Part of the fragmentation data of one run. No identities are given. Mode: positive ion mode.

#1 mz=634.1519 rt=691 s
102.064|0.035; 123.117|0.034; 207.029|0.036; 225.046|0.045; 225.071|0.035; 247.158|0.032; 267.011|0.037; 269.000|0.050; 269.999|0.047; 271.997|0.031; 286.033|0.041; 288.004|0.032; 299.065|0.049; 300.070|0.035; 301.062|0.034; 355.072|0.032; 357.070|0.059; 358.067|0.045; 359.037|0.038; 359.077|0.051; 362.031|0.032; 372.099|0.056; 373.100|0.156; 374.101|0.070; 375.097|0.117; 376.088|0.032; 433.072|0.043; 634.152|1.000

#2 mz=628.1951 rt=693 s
167.056|0.070; 207.033|0.260; 223.064|0.682; 224.063|0.072; 225.045|0.454; 226.044|0.100; 265.021|0.076; 266.999|0.184; 267.995|0.059; 268.982|0.110; 281.053|0.228; 283.034|0.056; 285.011|0.292; 297.083|0.120; 299.061|0.410; 300.064|0.104; 355.071|0.574; 356.072|0.240; 357.069|0.166; 359.031|0.141; 371.101|1.000; 372.104|0.365; 373.099|0.227; 374.095|0.063; 429.091|0.119; 445.122|0.233; 446.127|0.066; 447.117|0.089

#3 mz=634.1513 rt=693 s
223.067|0.030; 224.057|0.033; 225.070|0.056; 226.059|0.056; 256.024|0.026; 266.016|0.030; 267.022|0.049; 268.006|0.030; 269.001|0.042; 281.055|0.044; 285.007|0.067; 299.061|0.082; 300.069|0.049; 303.057|0.029; 355.066|0.028; 356.070|0.061; 357.065|0.061; 358.075|0.048; 371.097|0.070; 372.107|0.071; 373.100|0.101; 374.103|0.052; 375.098|0.034; 376.086|0.031; 447.115|0.027; 448.110|0.035; 500.757|0.029; 634.151|1.000

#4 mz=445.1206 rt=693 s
91.059|0.092; 97.068|0.094; 149.046|0.108; 150.042|0.342; 167.055|0.183; 171.001|0.096; 179.998|0.085; 196.952|0.087; 223.071|0.147; 225.048|0.117; 227.040|0.112; 265.153|0.089; 292.893|0.094; 312.196|0.099; 324.988|0.122; 325.989|0.197; 341.036|0.119; 359.027|1.000; 360.029|0.287; 361.023|0.293; 399.821|0.085; 402.702|0.085; 425.203|0.110; 429.089|0.800; 430.101|0.167; 431.085|0.284; 443.168|0.110; 443.228|0.243

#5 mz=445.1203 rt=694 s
92.065|0.085; 99.080|0.110; 125.022|0.105; 149.047|0.083; 167.053|0.103; 171.015|0.112; 174.989|0.108; 184.073|0.085; 191.000|0.126; 223.132|0.101; 225.042|0.534; 251.911|0.085; 272.236|0.087; 293.148|0.105; 324.986|0.173; 341.017|0.119; 342.011|0.220; 359.033|1.000; 360.035|0.179; 366.140|0.085; 402.700|0.087; 423.799|0.087; 429.089|0.285; 430.089|0.161; 431.089|0.139; 443.220|0.117; 443.345|0.092; 445.123|0.139

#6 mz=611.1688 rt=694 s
123.042|0.068; 167.057|0.084; 207.031|0.212; 223.065|0.346; 224.064|0.176; 225.045|0.323; 226.040|0.108; 265.019|0.100; 267.001|0.317; 268.983|0.084; 281.052|0.101; 285.010|0.457; 286.011|0.055; 287.008|0.059; 297.080|0.100; 299.062|0.216; 300.063|0.064; 342.016|0.058; 355.072|0.720; 356.070|0.447; 357.069|0.207; 359.028|0.149; 371.103|1.000; 372.102|0.322; 373.097|0.259; 429.095|0.112; 445.118|0.078; 609.365|0.054

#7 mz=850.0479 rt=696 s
184.074|0.152; 245.936|0.036; 355.072|0.052; 675.981|0.081; 808.001|1.000; 809.003|0.191; 850.049|0.192

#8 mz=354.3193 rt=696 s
77.005|0.203; 85.045|0.074; 89.041|0.125; 93.039|0.123; 95.017|0.156; 97.101|0.114; 115.965|0.069; 131.089|0.313; 139.079|0.099; 141.107|0.078; 144.087|0.099; 147.082|0.094; 149.098|0.159; 154.165|0.069; 160.014|0.069; 189.007|0.092; 199.878|0.081; 217.210|0.094; 265.148|0.065; 269.878|0.070; 295.288|0.083; 296.285|0.067; 313.297|0.373; 331.304|1.000; 332.300|0.089; 349.316|0.226; 350.317|0.152; 354.318|0.517

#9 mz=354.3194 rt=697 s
75.024|0.113; 77.002|0.169; 92.993|0.061; 97.012|0.065; 97.048|0.070; 104.106|0.063; 109.930|0.063; 112.991|0.059; 113.077|0.078; 115.966|0.104; 117.072|0.171; 136.970|0.058; 150.105|0.063; 164.082|0.061; 184.927|0.078; 185.063|0.065; 200.115|0.058; 265.177|0.063; 285.009|0.069; 295.284|0.076; 308.908|0.076; 313.289|0.349; 330.835|0.065; 331.307|1.000; 335.315|0.072; 349.319|0.106; 350.320|0.078; 354.321|0.187

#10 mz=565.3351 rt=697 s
111.082|0.100; 113.141|0.172; 124.082|0.119; 137.056|0.084; 154.005|0.164; 163.069|0.079; 171.030|0.090; 177.090|0.082; 180.907|0.100; 192.978|0.084; 197.076|0.103; 204.182|0.087; 267.229|0.098; 269.002|0.116; 272.865|0.079; 276.841|0.090; 286.934|0.087; 313.301|0.100; 315.145|0.084; 343.801|0.092; 369.198|0.108; 388.222|0.092; 400.771|0.111; 495.163|0.084; 501.726|0.103; 508.910|0.087; 518.350|0.106; 565.336|1.000

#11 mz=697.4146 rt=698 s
116.075|0.120; 123.039|0.127; 147.066|0.138; 153.007|0.120; 154.999|0.138; 165.090|0.134; 184.081|0.208; 209.067|0.113; 225.048|0.279; 227.064|0.148; 239.104|0.173; 240.100|0.127; 244.896|0.117; 252.941|0.106; 267.005|0.113; 301.056|0.148; 323.085|0.113; 392.741|0.113; 415.753|0.113; 421.142|0.134; 486.028|0.212; 487.597|0.124; 524.309|0.113; 535.775|0.106; 551.558|0.110; 581.142|0.138; 630.595|0.113; 697.412|1.000

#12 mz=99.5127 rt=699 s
79.000|0.058; 88.005|0.340; 89.003|0.156; 96.009|0.053; 97.010|1.000; 98.008|0.183

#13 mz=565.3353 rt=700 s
82.944|0.063; 101.073|0.053; 115.078|0.052; 119.089|0.064; 123.041|0.052; 124.998|0.061; 140.073|0.060; 159.033|0.060; 184.069|0.124; 219.022|0.049; 262.084|0.067; 292.952|0.053; 295.117|0.053; 313.018|0.046; 315.180|0.081; 379.005|0.046; 404.398|0.050; 425.711|0.058; 430.238|0.056; 443.731|0.050; 461.283|0.063; 484.776|0.075; 495.174|0.069; 504.689|0.058; 508.287|0.053; 524.923|0.047; 563.298|0.076; 565.334|1.000

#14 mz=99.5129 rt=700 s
79.001|0.152; 80.000|0.061; 83.998|0.035; 88.005|0.776; 89.003|0.104; 96.869|0.037; 97.011|1.000; 98.007|0.215

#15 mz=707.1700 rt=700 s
86.095|0.208; 115.077|0.223; 184.075|1.000; 185.075|0.307; 191.015|0.183; 192.998|0.178; 195.147|0.203; 196.061|0.183; 216.949|0.257; 218.018|0.203; 223.938|0.589; 228.049|0.277; 228.996|0.193; 252.832|0.188; 281.906|0.228; 287.754|0.257; 302.070|0.252; 325.131|0.213; 344.026|0.183; 356.097|0.302; 371.094|0.282; 438.278|0.198; 482.356|0.208; 611.591|0.243; 664.060|0.183; 692.607|0.198; 704.582|0.277; 707.175|0.945

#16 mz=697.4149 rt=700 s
123.042|0.096; 129.087|0.147; 182.108|0.112; 184.071|0.375; 197.014|0.127; 225.040|0.116; 230.151|0.127; 237.112|0.093; 247.902|0.104; 251.050|0.143; 251.087|0.108; 271.151|0.108; 282.049|0.116; 315.111|0.096; 318.822|0.112; 356.053|0.143; 371.116|0.158; 401.186|0.174; 427.235|0.166; 449.317|0.158; 508.430|0.100; 564.301|0.147; 567.210|0.143; 592.611|0.116; 653.396|0.116; 682.611|0.120; 695.354|0.205; 697.416|1.000

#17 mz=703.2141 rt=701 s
123.041|0.100; 146.115|0.120; 162.045|0.102; 179.079|0.120; 184.073|1.000; 185.069|0.156; 203.985|0.102; 221.085|0.113; 223.063|0.153; 225.039|0.197; 226.039|0.197; 270.972|0.113; 297.077|0.202; 299.066|0.166; 303.145|0.105; 306.900|0.105; 307.020|0.110; 355.070|0.453; 356.071|0.100; 359.037|0.146; 361.027|0.169; 371.102|0.212; 445.121|0.286; 446.129|0.205; 579.985|0.156; 622.039|0.123; 637.595|0.105; 701.554|0.156

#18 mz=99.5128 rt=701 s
78.996|0.113; 79.995|0.043; 83.996|0.041; 88.005|0.510; 89.004|0.063; 93.002|0.057; 97.009|1.000; 97.085|0.054; 98.007|0.222

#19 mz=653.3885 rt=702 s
97.067|0.057; 111.116|0.077; 137.100|0.075; 154.011|0.059; 171.030|0.057; 215.999|0.074; 227.120|0.104; 249.063|0.068; 264.277|0.059; 269.238|0.066; 277.112|0.057; 289.009|0.066; 307.189|0.079; 315.146|0.101; 322.005|0.056; 327.148|0.068; 376.738|0.075; 386.025|0.066; 390.800|0.079; 446.961|0.086; 454.994|0.086; 484.849|0.065; 499.339|0.074; 527.362|0.063; 575.250|0.065; 575.616|0.077; 581.318|0.057; 653.392|1.000

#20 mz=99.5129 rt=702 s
77.999|0.085; 78.999|0.075; 79.995|0.034; 84.996|0.052; 87.006|0.079; 88.005|0.577; 89.002|0.169; 97.010|1.000; 98.008|0.302

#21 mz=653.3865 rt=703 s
80.950|0.077; 113.058|0.075; 126.033|0.063; 137.056|0.061; 150.135|0.090; 182.082|0.083; 184.072|0.104; 194.203|0.094; 209.091|0.075; 219.136|0.069; 233.910|0.081; 250.142|0.063; 250.737|0.065; 293.171|0.056; 295.816|0.067; 296.136|0.061; 394.378|0.063; 405.239|0.061; 406.710|0.083; 460.686|0.056; 565.339|0.071; 566.587|0.061; 588.951|0.065; 604.088|0.071; 650.436|0.056; 651.572|0.069; 651.666|0.071; 653.389|1.000

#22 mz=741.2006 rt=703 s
147.066|0.155; 149.046|0.238; 177.111|0.198; 177.157|0.139; 184.071|1.000; 185.074|0.167; 188.053|0.139; 208.034|0.139; 209.059|0.139; 239.099|0.389; 262.840|0.163; 270.042|0.143; 281.048|0.329; 299.063|0.528; 300.058|0.472; 345.975|0.163; 355.060|0.151; 356.063|0.163; 359.032|0.270; 381.310|0.175; 415.046|0.298; 416.010|0.135; 429.101|0.210; 433.331|0.155; 448.098|0.139; 503.111|0.190; 506.093|0.218; 556.060|0.143

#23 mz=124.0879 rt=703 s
83.059|0.043; 116.973|0.146; 124.086|1.000

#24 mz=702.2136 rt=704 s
124.998|0.096; 149.046|0.127; 175.133|0.094; 184.073|1.000; 223.039|0.103; 223.069|0.353; 224.069|0.171; 226.042|0.142; 249.183|0.096; 285.014|0.176; 297.082|0.099; 299.058|0.111; 343.022|0.118; 355.071|0.421; 356.063|0.120; 371.101|0.267; 372.094|0.262; 373.119|0.123; 429.093|0.178; 430.097|0.103; 445.120|0.291; 446.138|0.101; 447.119|0.154; 483.219|0.103; 519.155|0.094; 579.981|0.111; 580.983|0.113; 698.437|0.132

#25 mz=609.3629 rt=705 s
121.105|0.080; 147.951|0.063; 169.045|0.082; 170.969|0.068; 179.980|0.055; 184.073|0.063; 191.062|0.043; 192.063|0.046; 204.022|0.046; 207.119|0.092; 290.866|0.043; 326.962|0.046; 347.898|0.044; 356.014|0.051; 357.083|0.043; 357.117|0.068; 375.174|0.060; 401.798|0.044; 463.051|0.048; 467.345|0.049; 479.987|0.051; 525.744|0.044; 526.610|0.060; 554.676|0.051; 565.378|0.065; 573.487|0.065; 607.336|0.056; 609.363|1.000

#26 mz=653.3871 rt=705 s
124.087|0.055; 183.062|0.051; 184.071|0.055; 193.084|0.048; 241.040|0.046; 258.104|0.053; 261.897|0.055; 264.055|0.056; 271.120|0.050; 295.154|0.053; 315.149|0.050; 346.047|0.091; 392.811|0.065; 395.356|0.053; 409.260|0.041; 446.843|0.045; 447.220|0.043; 455.181|0.043; 481.761|0.051; 482.989|0.050; 514.279|0.083; 568.617|0.046; 584.698|0.058; 597.789|0.045; 609.316|0.045; 614.555|0.045; 650.546|0.055; 653.391|1.000

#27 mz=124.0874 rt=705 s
83.060|0.065; 83.101|0.044; 115.962|0.092; 116.947|0.040; 116.971|0.124; 124.089|1.000

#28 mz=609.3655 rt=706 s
117.091|0.050; 132.987|0.052; 177.108|0.052; 199.059|0.121; 217.018|0.060; 220.863|0.055; 221.115|0.066; 228.097|0.061; 242.850|0.061; 251.975|0.048; 255.123|0.077; 285.111|0.073; 293.141|0.089; 295.261|0.053; 299.061|0.094; 344.947|0.061; 355.067|0.071; 373.760|0.077; 403.109|0.058; 415.367|0.055; 467.023|0.052; 499.260|0.052; 503.674|0.048; 528.109|0.056; 533.645|0.050; 599.625|0.066; 607.310|0.061; 609.366|1.000

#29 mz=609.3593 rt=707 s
95.084|0.074; 101.056|0.077; 115.964|0.061; 137.008|0.056; 184.071|0.048; 190.902|0.051; 211.021|0.048; 223.070|0.053; 225.036|0.061; 258.161|0.056; 271.126|0.094; 278.830|0.071; 280.164|0.097; 299.278|0.051; 327.175|0.056; 366.760|0.053; 371.101|0.090; 379.055|0.061; 406.751|0.067; 411.808|0.054; 413.265|0.056; 468.014|0.048; 471.195|0.049; 476.878|0.054; 535.481|0.054; 595.252|0.056; 606.415|0.054; 609.364|1.000

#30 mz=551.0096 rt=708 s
95.008|0.076; 115.964|0.227; 117.962|0.187; 163.113|0.065; 170.913|0.052; 198.187|0.058; 208.914|0.065; 228.828|0.063; 298.356|0.065; 308.046|0.052; 360.826|0.063; 374.223|0.063; 453.993|0.078; 471.984|0.115; 480.991|0.105; 481.964|0.068; 483.499|0.100; 487.666|0.077; 509.042|0.079; 527.995|0.745; 528.500|0.133; 528.992|0.223; 536.998|1.000; 537.500|0.369; 537.998|0.332; 538.997|0.132; 539.501|0.192; 539.990|0.065

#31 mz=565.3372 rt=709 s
130.980|0.055; 133.102|0.055; 142.097|0.077; 164.114|0.057; 180.082|0.069; 190.906|0.046; 197.031|0.046; 216.060|0.051; 242.830|0.065; 267.135|0.065; 272.061|0.041; 281.292|0.065; 310.959|0.058; 320.831|0.060; 329.154|0.053; 372.873|0.048; 376.045|0.063; 381.724|0.045; 421.722|0.045; 422.291|0.063; 464.344|0.058; 477.420|0.074; 481.146|0.069; 521.917|0.055; 529.082|0.057; 563.338|0.046; 563.558|0.062; 565.341|1.000

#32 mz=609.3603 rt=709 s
104.108|0.080; 109.098|0.073; 181.001|0.067; 181.089|0.096; 184.084|0.065; 186.889|0.078; 223.067|0.067; 225.040|0.105; 257.248|0.076; 275.940|0.087; 284.816|0.214; 295.305|0.076; 301.051|0.094; 325.904|0.078; 348.290|0.078; 355.069|0.140; 357.086|0.085; 361.194|0.082; 371.165|0.102; 422.703|0.116; 433.082|0.076; 445.211|0.069; 483.940|0.069; 511.127|0.080; 565.813|0.069; 571.390|0.067; 574.581|0.078; 609.363|1.000

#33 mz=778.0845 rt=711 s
124.999|0.159; 166.068|0.054; 173.006|0.068; 184.073|0.728; 185.078|0.147; 225.046|0.063; 228.933|0.055; 243.945|0.080; 297.935|0.074; 299.066|0.079; 315.948|0.072; 338.935|0.079; 356.072|0.097; 361.035|0.055; 371.108|0.083; 429.951|0.126; 439.999|0.067; 449.959|0.062; 483.307|0.068; 503.095|0.067; 561.969|0.140; 693.990|1.000; 694.987|0.178; 697.550|0.068; 717.470|0.061; 736.034|0.492; 774.604|0.062; 775.601|0.186

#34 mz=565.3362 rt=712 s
155.032|0.080; 165.129|0.073; 184.886|0.091; 194.992|0.084; 195.106|0.087; 208.990|0.093; 209.083|0.059; 247.051|0.093; 276.087|0.073; 283.276|0.087; 293.093|0.077; 311.296|0.075; 331.016|0.064; 375.270|0.080; 382.058|0.064; 426.162|0.064; 433.756|0.080; 474.773|0.059; 478.318|0.112; 485.247|0.098; 504.801|0.061; 523.293|0.061; 527.029|0.068; 531.463|0.064; 545.497|0.064; 545.546|0.059; 556.662|0.061; 565.333|1.000

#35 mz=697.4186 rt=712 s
81.068|0.122; 93.072|0.151; 139.075|0.130; 165.053|0.130; 184.053|0.126; 184.072|0.248; 223.035|0.223; 250.948|0.115; 261.111|0.137; 271.154|0.147; 281.048|0.209; 282.097|0.198; 287.179|0.169; 304.797|0.147; 310.094|0.183; 314.137|0.140; 316.150|0.115; 355.077|0.327; 359.169|0.130; 371.092|0.126; 372.096|0.144; 431.731|0.119; 534.198|0.155; 562.105|0.151; 659.281|0.140; 694.140|0.126; 695.385|0.144; 697.420|1.000

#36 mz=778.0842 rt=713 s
125.000|0.058; 184.073|1.000; 185.077|0.161; 192.082|0.055; 206.190|0.049; 223.067|0.094; 225.933|0.052; 253.958|0.049; 264.271|0.055; 281.054|0.055; 297.930|0.072; 299.066|0.108; 317.952|0.058; 371.098|0.104; 382.744|0.055; 429.945|0.120; 445.115|0.085; 449.957|0.100; 561.964|0.122; 577.514|0.075; 636.501|0.056; 693.997|0.762; 695.000|0.117; 695.978|0.064; 736.048|0.198; 737.054|0.101; 774.601|0.182; 775.609|0.061

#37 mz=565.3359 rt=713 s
90.974|0.072; 99.043|0.070; 163.073|0.064; 209.082|0.056; 210.086|0.078; 214.035|0.087; 223.163|0.060; 224.938|0.074; 246.935|0.074; 249.174|0.114; 274.919|0.078; 282.283|0.124; 287.795|0.056; 293.796|0.070; 310.312|0.058; 318.696|0.070; 336.816|0.070; 348.227|0.093; 355.918|0.070; 357.063|0.066; 432.720|0.068; 433.229|0.097; 462.357|0.070; 469.083|0.076; 483.045|0.060; 489.793|0.081; 554.684|0.078; 565.336|1.000

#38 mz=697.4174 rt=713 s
113.061|0.182; 123.075|0.160; 153.002|0.147; 172.002|0.156; 173.122|0.164; 184.073|0.222; 195.140|0.160; 215.031|0.142; 227.026|0.142; 266.146|0.147; 268.825|0.147; 269.155|0.173; 294.890|0.160; 297.087|0.173; 332.725|0.156; 342.980|0.160; 349.303|0.209; 360.052|0.164; 375.170|0.169; 413.766|0.156; 488.689|0.204; 509.794|0.142; 527.318|0.169; 577.528|0.191; 608.227|0.164; 630.596|0.236; 654.277|0.147; 697.410|1.000

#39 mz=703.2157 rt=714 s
88.077|0.106; 121.099|0.099; 125.002|0.087; 184.075|1.000; 185.084|0.152; 194.120|0.087; 219.222|0.106; 223.064|0.133; 225.066|0.138; 226.050|0.099; 256.937|0.116; 299.058|0.237; 300.071|0.140; 302.998|0.087; 355.060|0.104; 356.081|0.092; 357.090|0.094; 371.099|0.312; 373.094|0.210; 375.192|0.092; 445.136|0.432; 446.105|0.126; 447.960|0.152; 465.975|0.092; 538.193|0.128; 579.982|0.362; 622.038|0.271; 701.553|0.150

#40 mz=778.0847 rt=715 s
125.001|0.053; 184.074|0.657; 185.070|0.045; 223.063|0.060; 235.980|0.047; 236.963|0.047; 277.924|0.053; 360.027|0.047; 368.968|0.050; 371.094|0.098; 373.106|0.063; 429.958|0.074; 449.964|0.057; 541.962|0.043; 561.979|0.061; 562.224|0.044; 598.543|0.060; 693.992|1.000; 694.988|0.097; 719.612|0.051; 736.046|0.143; 737.051|0.064; 774.606|0.153; 774.685|0.060; 775.518|0.050; 775.619|0.109; 776.570|0.054; 778.076|0.069

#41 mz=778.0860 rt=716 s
95.087|0.112; 125.003|0.155; 175.984|0.119; 184.073|1.000; 185.077|0.077; 190.883|0.064; 208.921|0.064; 215.971|0.100; 216.954|0.077; 225.929|0.099; 228.936|0.070; 235.976|0.066; 266.996|0.088; 317.942|0.178; 340.924|0.073; 356.077|0.102; 357.952|0.070; 371.111|0.142; 429.955|0.138; 445.122|0.135; 541.991|0.073; 561.977|0.084; 693.990|0.908; 694.993|0.156; 736.040|0.180; 774.577|0.132; 775.625|0.130; 778.078|0.178

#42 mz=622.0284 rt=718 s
140.070|0.035; 165.952|0.026; 204.980|0.030; 212.918|0.029; 219.939|0.026; 225.932|0.049; 227.930|0.029; 228.919|0.036; 245.937|0.036; 246.921|0.044; 254.925|0.026; 259.069|0.024; 267.935|0.026; 268.924|0.037; 274.935|0.031; 289.941|0.047; 290.930|0.062; 309.954|0.057; 329.962|0.026; 391.976|0.042; 393.982|0.071; 413.969|0.063; 475.995|0.026; 477.986|0.043; 540.008|0.159; 541.012|0.030; 558.007|0.044; 622.033|1.000

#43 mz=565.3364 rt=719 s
157.014|0.059; 162.892|0.053; 162.983|0.062; 169.046|0.059; 174.017|0.042; 174.904|0.075; 189.930|0.075; 197.001|0.049; 199.052|0.049; 206.934|0.044; 209.080|0.042; 213.228|0.095; 217.016|0.070; 228.069|0.051; 249.894|0.038; 289.175|0.060; 310.320|0.066; 348.048|0.042; 374.660|0.049; 465.696|0.068; 467.831|0.042; 500.706|0.053; 518.933|0.046; 528.083|0.042; 562.382|0.057; 563.080|0.042; 563.267|0.049; 565.337|1.000

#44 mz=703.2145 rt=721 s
93.071|0.127; 167.053|0.108; 184.075|1.000; 225.009|0.178; 225.047|0.246; 245.029|0.147; 266.758|0.108; 285.011|0.238; 286.012|0.130; 297.091|0.136; 299.064|0.312; 350.738|0.110; 353.230|0.116; 355.069|0.178; 360.030|0.218; 371.104|0.490; 372.106|0.193; 373.128|0.113; 388.870|0.116; 411.222|0.122; 429.088|0.218; 445.121|0.252; 445.142|0.232; 579.984|0.218; 639.387|0.119; 664.072|0.198; 701.450|0.110; 701.569|0.145

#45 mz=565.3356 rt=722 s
87.044|0.061; 159.082|0.057; 165.042|0.068; 191.957|0.061; 197.028|0.057; 201.060|0.063; 203.031|0.080; 218.876|0.059; 227.074|0.039; 236.066|0.076; 265.148|0.078; 269.129|0.043; 299.073|0.078; 299.309|0.065; 305.137|0.065; 310.303|0.061; 321.134|0.078; 339.775|0.059; 339.827|0.059; 345.809|0.051; 366.853|0.067; 399.910|0.033; 495.707|0.045; 523.948|0.067; 547.477|0.049; 562.278|0.033; 562.374|0.033; 565.333|1.000

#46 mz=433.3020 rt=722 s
133.013|0.183; 157.011|0.337; 164.990|0.257; 179.002|0.188; 180.981|0.421; 184.075|0.297; 190.998|0.168; 196.973|0.228; 199.015|0.168; 227.053|0.193; 233.002|0.178; 235.111|0.183; 253.071|0.228; 257.897|0.213; 263.902|0.173; 274.990|0.183; 281.125|0.257; 285.790|0.168; 289.872|0.168; 295.160|0.213; 310.334|0.193; 324.975|0.243; 333.173|0.203; 335.250|0.213; 365.181|0.188; 424.298|0.228; 431.261|0.213; 433.302|1.000

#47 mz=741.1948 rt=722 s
82.938|0.153; 101.094|0.137; 147.063|0.197; 162.913|0.153; 167.054|0.341; 173.117|0.141; 175.169|0.153; 179.113|0.165; 184.071|1.000; 209.114|0.153; 222.082|0.197; 223.063|0.141; 225.042|0.281; 246.249|0.157; 251.094|0.209; 261.221|0.177; 266.998|0.277; 298.974|0.185; 299.064|0.799; 324.990|0.197; 350.758|0.205; 355.059|0.233; 359.032|0.205; 416.037|0.265; 461.892|0.149; 503.112|0.193; 506.138|0.173; 739.516|0.289

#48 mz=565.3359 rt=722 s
83.022|0.084; 85.103|0.075; 111.081|0.049; 123.042|0.069; 131.072|0.052; 133.088|0.114; 137.132|0.046; 139.153|0.049; 167.109|0.046; 178.048|0.049; 190.905|0.076; 211.125|0.054; 229.028|0.057; 261.989|0.049; 282.283|0.068; 283.849|0.052; 283.949|0.046; 327.346|0.065; 342.767|0.047; 361.734|0.069; 391.742|0.046; 396.424|0.049; 423.214|0.054; 430.755|0.047; 461.366|0.049; 494.673|0.053; 502.610|0.073; 565.335|1.000

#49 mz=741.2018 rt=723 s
124.998|0.141; 132.992|0.123; 137.098|0.117; 151.042|0.105; 151.080|0.114; 167.053|0.213; 184.073|1.000; 185.076|0.123; 195.102|0.132; 207.033|0.099; 239.108|0.138; 271.151|0.189; 277.101|0.108; 299.061|0.691; 300.066|0.120; 301.075|0.105; 341.019|0.159; 344.973|0.111; 359.037|0.150; 389.244|0.102; 415.034|0.156; 424.741|0.111; 450.680|0.099; 491.234|0.111; 503.107|0.138; 504.151|0.105; 538.817|0.129; 636.880|0.105

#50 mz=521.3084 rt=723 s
96.089|0.083; 115.967|0.098; 140.074|0.067; 155.995|0.067; 184.072|0.071; 189.156|0.079; 212.121|0.069; 257.147|0.067; 278.285|0.098; 287.048|0.102; 289.153|0.067; 294.894|0.069; 299.066|0.152; 347.178|0.063; 360.318|0.065; 365.130|0.063; 443.434|0.067; 454.787|0.079; 464.218|0.073; 465.730|0.077; 473.696|0.065; 476.416|0.063; 505.323|0.069; 506.364|0.065; 507.355|0.073; 515.362|0.088; 518.379|0.098; 521.312|1.000

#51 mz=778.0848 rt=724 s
80.948|0.051; 95.081|0.044; 146.982|0.053; 166.928|0.051; 184.074|1.000; 185.076|0.055; 223.061|0.044; 239.091|0.074; 243.942|0.049; 282.277|0.054; 300.059|0.041; 340.809|0.040; 355.076|0.058; 371.093|0.064; 372.100|0.051; 434.304|0.040; 447.114|0.047; 449.965|0.050; 456.240|0.051; 541.971|0.040; 561.969|0.068; 693.927|0.063; 693.991|0.798; 694.992|0.143; 736.046|0.295; 737.031|0.089; 774.604|0.266; 775.579|0.083

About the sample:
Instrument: maXis 4G
This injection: run type: blank
Project: Nobel twin study blood plasma
